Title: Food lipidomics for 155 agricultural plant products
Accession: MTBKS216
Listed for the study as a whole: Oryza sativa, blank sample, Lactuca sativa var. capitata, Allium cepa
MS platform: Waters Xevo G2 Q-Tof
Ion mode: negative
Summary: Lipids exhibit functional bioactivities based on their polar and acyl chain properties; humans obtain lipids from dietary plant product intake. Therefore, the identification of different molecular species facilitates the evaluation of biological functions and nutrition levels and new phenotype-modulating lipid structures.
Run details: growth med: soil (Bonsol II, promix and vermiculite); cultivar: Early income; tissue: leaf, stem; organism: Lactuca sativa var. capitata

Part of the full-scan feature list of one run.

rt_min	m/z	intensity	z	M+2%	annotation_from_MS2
3.30	813.483	1.1e4	1	21
3.30	619.422	7.6e3	1	-
3.30	840.542	1.3e3	-	-
3.32	736.492	1.8e3	1	-
3.33	765.471	2.2e3	1	-
3.34	283.264	2.1e3	-	-
3.34	824.547	2.1e3	1	-
3.34	195.813	8.1e2	-	-
3.36	801.486	3.9e3	1	18
3.36	886.580	7.7e2	1	-
3.38	839.499	8.7e4	1	20
3.38	967.562	1.7e3	1	-
3.38	939.469	7.9e2	-	-
3.39	621.438	1.7e4	1	-
3.39	938.475	7.9e2	-	-
3.41	855.505	4.1e3	1	15
3.41	369.304	8.6e2	-	-
3.42	611.408	1.8e3	1	47
3.42	369.296	7.5e2	-	-
3.43	813.484	1.8e3	-	-
3.43	955.564	1.2e3	1	-
3.45	828.510	1.2e3	-	-
3.45	827.493	1.1e3	-	-
3.45	997.553	1.0e3	-	-
3.46	738.509	5.2e3	1	-
3.46	865.521	3.0e3	-	-
3.48	705.451	5.1e3	1	-
3.48	767.492	1.9e3	-	-
3.48	913.470	1.6e3	1	-
3.49	815.500	1.4e5	1	19
3.52	981.581	2.1e5	1	23
3.52	935.575	1.7e4	1	18
3.52	995.596	5.3e3	-	-
3.55	741.473	5.3e4	1	-
3.55	841.515	2.5e4	-	-
3.55	1484.954	1.2e4	1	-
3.55	843.522	5.2e3	-	-
3.55	831.504	2.3e3	1	-
3.55	1584.003	1.8e3	-	-
3.55	1585.988	9.9e2	-	-
3.59	791.500	7.2e3	1	-
3.59	857.522	3.5e3	1	-
3.62	743.488	6.0e4	1	13	C40H72O10P-
3.62	1487.978	8.3e3	-	-
3.62	823.531	4.8e3	-	-
3.62	958.581	3.1e3	-	-
3.63	734.477	5.1e3	-	-
3.63	1489.988	3.1e3	-	-
3.63	717.473	1.1e3	-	-
3.66	818.519	4.3e4	-	-
3.66	707.467	2.7e4	1	-	C40H68O8P-
3.66	1549.059	9.7e3	-	-
3.66	1551.073	5.5e3	-	-
3.66	769.502	2.7e3	-	-
3.66	829.516	1.3e3	-	-
3.66	1452.963	1.3e3	-	-
3.69	983.597	3.5e4	1	18
3.69	1563.010	3.4e3	-	-
3.69	937.593	3.1e3	-	-
3.73	843.533	6.5e3	1	-
3.73	1518.015	3.8e3	-	-
3.73	681.451	2.6e3	-	-
3.73	682.464	1.1e3	-	-
3.76	819.528	6.7e5	1	17
3.76	773.524	1.2e4	1	-
3.76	836.520	4.2e3	-	-
3.76	1597.074	2.9e3	-	-
3.79	824.548	1.4e4	1	-	PC 36:5, C44H78NO8P [M+HCOO]-
3.79	1520.032	1.1e4	-	-
3.79	1522.041	5.3e3	-	-
3.79	277.217	2.9e3	-	-
3.79	1600.083	1.3e3	-	-
3.79	810.508	1.1e3	-	-
3.82	745.506	3.7e4	1	-	PG 34:2, C40H75O10P [M-H]-
3.82	736.493	1.4e4	-	-	PE 36:5, C41H72NO8P [M-H]-
3.82	683.469	1.2e4	1	9
3.82	794.522	4.0e3	-	-
3.82	1492.016	3.0e3	1	-
3.82	738.500	1.7e3	-	-
3.85	959.597	8.0e4	1	19
3.85	709.484	2.3e4	1	11	*OCC(COP(=O)(O)OC)O* with * = 2 chains, 36:4 in total, C40H71O8P [M-H]-
3.85	719.489	8.3e3	-	-
3.85	913.593	7.1e3	1	-
3.85	793.524	2.3e3	-	-
3.85	973.612	2.1e3	1	-
3.85	1455.999	2.0e3	1	-
3.89	760.561	3.5e4	1	-	C41H78NO11-
3.89	986.618	1.3e4	-	-
3.89	795.527	1.0e4	-	-
3.89	777.545	3.6e3	-	-
3.89	812.521	1.2e3	-	-
3.89	752.531	1.1e3	-	-
3.92	1468.007	9.8e2	-	-
3.96	800.547	1.7e4	1	-	PC 34:3, C42H78NO8P [M+HCOO]-
3.96	835.562	1.8e3	-	-
3.96	1489.034	1.1e3	-	-
3.99	821.544	8.0e4	-	-
3.99	826.562	3.7e4	1	14
3.99	823.550	1.3e4	-	-
3.99	712.495	8.8e3	1	-	PE 34:3, C39H72NO8P [M-H]-
3.99	775.534	1.6e3	-	-
3.99	845.544	1.6e3	-	-
3.99	811.515	1.3e3	-	-
3.99	1526.067	1.2e3	-	-
4.02	685.483	3.6e4	1	-	C38H70O8P-
4.02	738.509	2.6e4	1	-	PE 36:4, C41H74NO8P [M-H]-
4.02	747.520	2.5e4	1	15	PG 34:1, C40H77O10P [M-H]-
4.02	767.533	5.3e3	1	15
4.02	1433.998	2.1e3	-	-
4.02	861.548	1.3e3	1	-
4.02	1496.054	1.1e3	-	-
4.02	1436.004	7.4e2	-	-
4.02	688.487	7.2e2	-	-
4.06	961.610	6.7e4	1	20
4.06	915.608	6.1e3	-	-
4.06	700.494	7.6e2	-	-
4.09	711.498	7.6e3	-	-	C40H73O8P [M-H]-
4.09	598.504	2.8e3	-	-
4.09	978.606	1.8e3	-	-
4.09	847.559	1.7e3	-	-
4.09	699.504	1.4e3	-	-
4.09	952.587	8.8e2	-	-
4.09	776.547	7.6e2	-	-
4.11	987.625	1.2e4	1	23
4.11	951.564	8.6e2	-	-
4.15	802.561	5.8e4	1	14
4.15	797.542	1.8e4	1	14
4.15	1560.126	1.4e3	1	55
4.15	814.541	1.3e3	-	-
4.15	773.535	8.7e2	1	-
4.18	1468.040	1.9e3	-	-
4.18	1473.074	1.7e3	1	-
4.20	714.509	4.2e4	1	11	PE 34:2, C39H74NO8P [M-H]-
4.20	823.559	3.5e4	1	15
4.20	1493.067	4.4e3	1	-
4.20	949.492	1.7e3	-	-
4.20	552.501	1.0e3	-	-
4.20	1581.110	9.0e2	1	-
4.22	813.530	2.2e3	-	-
4.22	840.555	2.0e3	1	40
4.22	949.572	8.4e2	-	-
4.22	815.527	7.2e2	-	-
4.27	828.576	1.6e4	1	17
4.27	740.524	8.0e3	1	-	PE 36:3, C41H76NO8P [M-H]-
4.27	687.499	6.5e3	1	11
4.30	963.624	1.1e4	1	-
4.30	918.625	9.1e2	-	-
4.32	749.530	6.1e3	-	-	C40H79O10P [M-H]-
4.32	176.843	1.4e3	-	-
4.32	980.611	1.2e3	-	-
4.32	745.498	7.2e2	-	-
4.34	180.841	1.5e3	-	-
4.34	849.583	7.7e2	-	-
4.35	816.551	5.8e3	1	17
4.35	713.513	3.8e3	-	-
4.35	791.531	3.2e3	-	-
4.35	790.534	2.7e3	-	-
4.35	766.542	1.5e3	1	-
4.35	796.576	9.2e2	-	-
4.37	838.576	1.0e3	-	-
4.37	695.461	7.9e2	-	-
4.37	590.492	7.4e2	-	-
4.39	799.557	2.7e4	1	15
4.39	795.563	7.9e2	-	-
4.39	753.557	7.5e2	-	-
4.40	789.531	4.4e3	-	-
4.41	854.593	1.2e3	-	-
4.42	989.641	8.2e3	1	19
4.42	992.529	9.2e2	-	-
4.45	825.574	1.3e4	1	17
4.45	716.526	1.4e3	-	-
4.45	1003.485	1.0e3	-	-
4.48	951.513	3.1e5	1	44
4.48	965.527	8.0e3	1	-
4.48	941.479	2.0e3	1	65
4.48	716.519	9.3e2	1	-
4.51	995.533	1.1e3	-	-
4.51	842.577	8.5e2	-	-
4.53	989.539	1.7e3	1	94
4.55	804.576	9.6e3	1	19
4.56	946.670	1.2e3	-	-
4.57	1011.533	3.0e3	1	-
4.57	109.040	1.0e3	-	-
4.59	475.378	9.1e2	-	-
4.60	742.539	3.8e3	1	-
4.60	851.593	7.3e2	-	-
4.63	830.592	1.0e4	1	-	PC 36:2, C44H84NO8P [M+HCOO]-
4.63	671.466	8.2e2	-	-
4.64	715.523	7.3e2	-	-
4.65	768.554	2.3e3	1	-
4.65	791.545	1.7e3	-	-
4.65	818.562	1.0e3	-	-
4.65	793.543	1.0e3	1	-
4.67	801.573	7.9e3	1	19
4.67	581.524	3.2e3	1	12
4.67	792.550	1.6e3	-	-
4.67	598.521	7.6e2	-	-
4.68	367.359	2.3e3	1	-
4.68	856.595	1.1e3	-	-
4.68	933.501	1.1e3	1	30
4.69	991.662	9.0e2	1	-
4.71	660.532	1.0e3	1	-
4.72	952.515	2.0e4	1	21
4.72	990.546	1.3e3	-	-
4.72	670.561	7.9e2	-	-
4.73	951.513	2.6e4	1	40
4.73	687.554	1.1e3	-	-
4.73	989.540	9.0e2	-	-
4.73	942.487	7.5e2	-	-
4.74	990.527	1.5e3	1	-
4.74	969.508	1.1e3	1	-
4.74	942.500	7.7e2	-	-
4.75	827.587	2.9e3	1	19
4.75	817.558	1.1e3	-	-
4.79	863.645	8.5e2	-	-
4.81	860.647	1.8e4	1	15	C47H90NO12-
4.81	814.640	8.6e3	1	16
4.81	850.616	7.8e3	1	49	C46H89ClNO10-
4.81	877.637	7.6e3	1	20
4.81	912.606	1.9e3	1	-
4.81	928.639	1.4e3	1	-
4.81	898.668	1.2e3	-	-
4.81	899.676	1.1e3	-	-
4.83	886.659	2.4e3	1	22
4.83	903.651	1.8e3	1	27
4.83	840.656	1.2e3	1	-
4.86	876.632	1.7e3	-	-
4.87	1017.668	1.0e3	1	33
4.87	828.578	8.1e2	1	-
4.87	144.880	7.2e2	-	-
4.88	178.842	3.6e3	-	-
4.88	176.844	2.1e3	-	-
4.88	180.840	1.6e3	-	-
4.91	987.476	8.2e2	1	-
4.91	450.350	2.4e3	1	-
4.91	952.509	1.5e3	1	-
4.91	109.042	9.0e2	-	-
4.92	928.492	7.8e2	-	-
4.93	935.516	1.1e4	1	44
4.97	696.472	8.9e2	-	-
4.97	767.563	7.6e2	1	-
4.98	671.465	1.1e3	-	-
4.98	531.441	3.6e3	1	-
4.99	832.605	1.9e3	1	-
4.99	695.465	1.1e3	-	-
4.99	594.439	7.6e2	1	-
5.00	767.557	1.1e3	-	-
5.01	461.399	1.7e3	1	-
5.02	532.448	7.4e2	-	-
5.03	955.529	1.1e3	-	-
5.03	874.661	3.8e3	1	21
5.03	829.652	9.1e2	-	-
5.03	767.548	7.7e2	-	-
5.03	864.631	4.0e3	1	-
5.03	891.651	2.2e3	1	-
5.03	926.622	1.0e3	-	-
5.03	109.040	7.2e2	-	-
5.04	695.459	9.7e2	-	-
5.04	1043.680	9.8e2	1	35
5.05	770.570	2.6e3	1	22
5.05	828.654	1.9e3	-	-
5.05	503.410	4.9e3	1	5
5.05	866.632	1.9e3	1	-
5.05	892.660	1.1e3	1	-
5.05	956.526	7.5e2	-	-
5.06	864.638	3.7e3	-	-
5.06	953.528	3.0e3	1	-
5.06	695.472	9.9e2	1	-
5.06	970.529	9.1e2	-	-
5.08	875.669	1.2e3	-	-
5.08	832.603	1.0e3	-	-
5.08	796.581	8.2e2	-	-
5.09	969.524	1.6e3	-	-
5.09	771.579	8.6e2	-	-
5.10	844.650	1.1e3	1	-
5.10	834.626	1.2e3	-	-
5.11	533.457	2.5e3	-	-
5.12	596.460	1.1e3	-	-
5.12	626.548	1.1e3	-	-
5.12	858.627	7.3e2	1	-
5.12	534.462	9.6e2	-	-
5.12	695.463	9.0e2	1	-
5.13	610.557	1.7e3	-	-
5.13	843.606	8.7e2	-	-
5.13	842.590	8.8e2	1	-
5.14	951.527	7.5e2	1	-
5.14	883.537	1.9e3	1	25
5.15	609.557	3.3e3	-	-
5.15	750.554	1.1e3	1	-
5.15	688.564	7.5e3	1	39
5.15	715.583	6.6e3	-	-
5.15	180.838	7.7e2	-	-
5.18	698.595	6.5e3	1	11
5.18	652.589	4.9e3	1	-
5.18	1545.131	2.3e3	1	-
5.18	981.534	7.4e2	1	-
5.19	1287.930	3.5e3	1	-
5.19	989.504	2.4e3	1	-
5.19	395.390	2.2e3	-	-
5.19	927.508	2.0e3	1	87
5.21	938.708	4.0e3	-	-
5.23	937.537	4.8e5	1	40
5.23	951.551	1.2e4	1	43
5.23	939.707	4.1e3	-	-
5.25	1081.410	9.3e2	-	-
5.25	988.567	7.2e2	-	-
5.27	888.680	6.8e3	1	-
5.27	954.533	3.8e3	1	36
5.27	1022.534	7.4e2	1	51
5.30	1005.542	9.1e2	-	-
5.31	842.672	2.5e3	1	22
5.31	1045.709	2.2e3	1	28
5.31	976.557	1.5e3	1	57
5.33	878.652	1.7e3	-	-
5.33	905.674	1.1e3	1	-
5.36	997.557	4.8e3	1	48
5.36	879.641	2.1e3	1	23
5.38	654.605	1.5e3	1	11
5.38	842.594	9.9e2	-	-
5.38	690.584	5.2e3	1	-
5.38	695.465	9.9e2	-	-
5.38	752.573	8.6e2	-	-
5.39	717.603	5.8e3	1	13
5.39	180.838	1.5e3	-	-
5.39	701.607	1.4e3	-	-
5.39	707.515	8.0e2	-	-
5.39	1014.563	7.7e2	-	-
5.39	178.842	3.2e3	-	-
5.39	176.842	2.2e3	-	-
5.39	707.507	9.3e2	-	-
5.40	692.582	2.2e3	1	14
5.40	872.681	1.8e3	1	13
5.40	1000.570	1.1e3	-	-
5.40	699.591	6.3e3	-	-
5.40	672.572	5.5e3	1	38
5.42	702.582	6.4e3	1	35
5.43	729.597	4.4e3	1	16
5.43	636.598	8.3e2	-	-
5.43	729.604	4.9e3	1	14
5.43	764.567	1.0e3	-	-
5.43	725.605	7.6e2	-	-
5.44	682.600	7.1e3	1	14
5.44	712.609	3.3e3	1	-
5.44	666.605	1.8e3	1	-
5.44	728.592	8.8e2	-	-
5.44	486.462	8.4e2	1	-
5.45	765.615	2.5e3	1	22
5.45	812.630	1.3e3	1	-
5.46	802.596	7.1e2	-	-
5.46	671.465	1.1e3	-	-
5.46	708.617	7.9e2	1	-
5.46	811.623	1.9e3	-	-
5.46	1000.738	1.1e3	1	22
5.46	998.551	8.7e2	-	-
5.48	622.469	9.1e2	1	-
5.49	893.665	1.0e3	-	-
5.49	894.656	9.9e2	-	-
5.49	559.474	1.1e4	1	8	C36H63O4-
5.49	867.636	1.8e3	1	26
5.49	902.697	1.6e3	1	-
5.49	856.686	1.0e3	-	-
5.49	1071.717	8.6e2	1	47
5.50	892.674	1.0e3	-	-
5.53	798.602	4.8e3	1	10
5.53	824.630	8.5e2	-	-
5.54	937.534	3.9e4	1	44
5.54	799.604	2.0e3	1	-
5.54	879.630	1.5e3	1	-
5.54	975.553	1.2e3	-	-
5.55	954.528	2.0e3	1	50
5.55	976.553	1.9e3	1	43
5.55	927.506	1.1e3	-	-
5.57	989.508	9.0e2	-	-
5.57	929.509	8.8e2	1	-
5.58	951.545	1.1e3	-	-
5.58	991.536	7.4e2	-	-
5.58	987.562	7.4e2	-	-
5.59	872.681	9.1e2	-	-
5.60	701.604	1.1e3	-	-
5.61	684.616	2.5e3	1	-
5.61	674.582	1.1e3	1	-
5.62	561.488	2.1e3	1	-
5.64	871.619	1.3e3	-	-
5.66	716.596	1.1e4	1	55	C42H83NO5 [M+Cl]-
5.66	881.651	9.9e3	1	19
5.66	778.589	3.5e3	1	-
5.66	696.616	1.8e3	1	-
5.66	768.640	1.6e3	-	-
5.69	726.626	4.2e4	1	13	C43H84NO7-
5.69	680.620	2.0e4	1	10	C42H83NO5 [M-H]-
5.69	743.616	1.2e4	1	19
5.69	764.653	3.2e3	-	-
5.69	765.644	3.2e3	1	-
5.69	794.615	7.2e2	-	-
5.71	559.474	2.4e3	1	-
5.71	879.652	1.0e3	1	-
5.75	916.708	5.7e3	-	-
5.75	824.617	1.4e3	1	-
5.75	968.661	9.7e2	-	-
5.75	918.716	9.4e2	-	-
